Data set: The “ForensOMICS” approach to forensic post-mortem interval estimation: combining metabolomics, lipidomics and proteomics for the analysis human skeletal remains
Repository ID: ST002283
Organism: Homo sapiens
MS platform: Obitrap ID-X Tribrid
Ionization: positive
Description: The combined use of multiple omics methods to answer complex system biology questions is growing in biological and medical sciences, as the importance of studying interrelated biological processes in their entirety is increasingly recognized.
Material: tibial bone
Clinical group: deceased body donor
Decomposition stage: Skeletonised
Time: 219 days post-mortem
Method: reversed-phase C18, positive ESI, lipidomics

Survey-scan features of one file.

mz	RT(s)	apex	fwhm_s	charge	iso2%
568.350	113	7.5e5	8	1	-
524.323	113	6.1e5	7	1	-
763.494	113	5.8e5	8	2	-
845.317	113	5.6e5	7	1	-
1156.702	113	5.3e5	7	1	-
786.008	113	4.8e5	7	-	-
653.430	113	4.2e5	7	2	-
631.416	113	3.8e5	8	-	-
807.520	113	3.8e5	8	1	-
470.352	113	3.6e5	4	-	-
366.208	113	3.6e5	6	-	-
748.477	113	3.2e5	7	-	-
446.162	113	3.0e5	13	-	-
439.334	113	2.6e5	8	-	-
771.478	113	2.2e5	4	2	-
902.631	113	2.1e5	14	-	-
749.471	113	2.1e5	7	2	-
674.503	113	1.9e5	28	-	-
635.415	113	1.9e5	4	-	-
402.229	113	8.3e5	7	1	-
675.442	113	6.6e5	7	2	-
697.957	113	5.4e5	8	-	-
727.453	113	3.4e5	8	1	-
480.297	113	2.9e5	7	-	-
509.700	113	2.4e5	8	-	-
706.442	113	2.3e5	6	-	-
609.403	113	2.0e5	8	2	-
713.012	113	1.9e5	10	-	-
398.292	113	1.8e5	18	-	-
683.426	114	7.0e5	6	2	-
477.303	114	6.5e5	6	2	-
631.919	114	2.2e5	3	-	-
730.452	114	2.0e5	8	-	-
661.413	115	9.6e5	7	2	-
705.439	115	4.7e5	8	2	-
718.428	115	3.2e5	3	-	-
727.954	115	3.1e5	7	-	-
904.554	115	2.6e5	6	-	-
963.663	115	2.4e5	4	-	-
853.473	115	2.2e5	4	-	-
814.167	117	2.1e5	7	-	-
755.998	117	1.9e5	7	-	-
1128.686	118	9.8e5	6	1	25
1172.711	118	6.3e5	6	1	34
358.297	118	3.7e5	12	-	-
395.364	118	3.4e5	6	-	-
744.469	118	3.0e5	5	-	-
777.509	118	2.7e5	7	2	-
788.496	118	2.6e5	2	-	-
882.572	118	2.4e5	7	1	-
765.421	118	2.2e5	3	-	-
646.972	118	1.9e5	6	-	-
403.370	118	1.9e5	5	-	-
721.395	118	1.8e5	3	-	-
733.985	118	2.4e5	9	-	-
799.521	118	2.1e5	7	2	-
767.548	119	2.0e5	7	-	-
865.557	119	1.9e5	6	-	-
849.562	119	6.4e5	7	1	-
827.489	119	5.2e5	7	1	-
574.363	119	4.6e5	6	-	-
356.281	119	3.3e5	15	-	-
1086.665	119	2.9e5	7	-	-
711.972	119	2.6e5	6	-	-
418.370	119	2.5e5	6	-	-
479.326	119	2.4e5	3	-	-
689.960	119	2.1e5	7	-	-
478.323	120	4.3e5	6	-	-
812.837	121	4.0e5	6	3	-
733.484	121	2.5e5	7	-	-
712.469	121	4.9e5	6	-	-
507.320	121	2.3e5	6	-	-
826.486	122	9.5e5	7	-	-
1192.247	122	4.3e5	9	-	-
1042.639	122	3.4e5	7	-	-
689.457	122	2.2e5	6	-	-
898.611	122	1.9e5	6	-	-
584.360	122	8.9e5	6	1	-
1183.233	122	4.8e5	7	2	-
752.525	122	2.6e5	7	-	-
789.159	122	2.4e5	5	-	-
874.575	122	2.4e5	5	-	-
830.549	122	2.3e5	3	-	-
666.468	122	2.2e5	10	-	-
804.605	122	2.1e5	8	-	-
965.720	122	2.1e5	12	-	-
656.418	122	2.1e5	4	-	-
758.517	123	5.8e5	5	1	-
578.439	124	3.2e5	5	-	-
551.397	124	2.1e5	5	2	-
800.519	125	6.3e5	6	1	-
807.518	125	5.6e5	6	1	-
540.334	125	5.0e5	6	1	-
854.585	125	3.9e5	6	-	-
1192.749	125	3.9e5	8	-	-
911.565	125	2.3e5	6	-	-
629.504	125	2.3e5	8	-	-
857.856	125	2.1e5	5	-	-
834.578	125	1.9e5	7	-	-
671.452	125	3.3e5	5	1	-
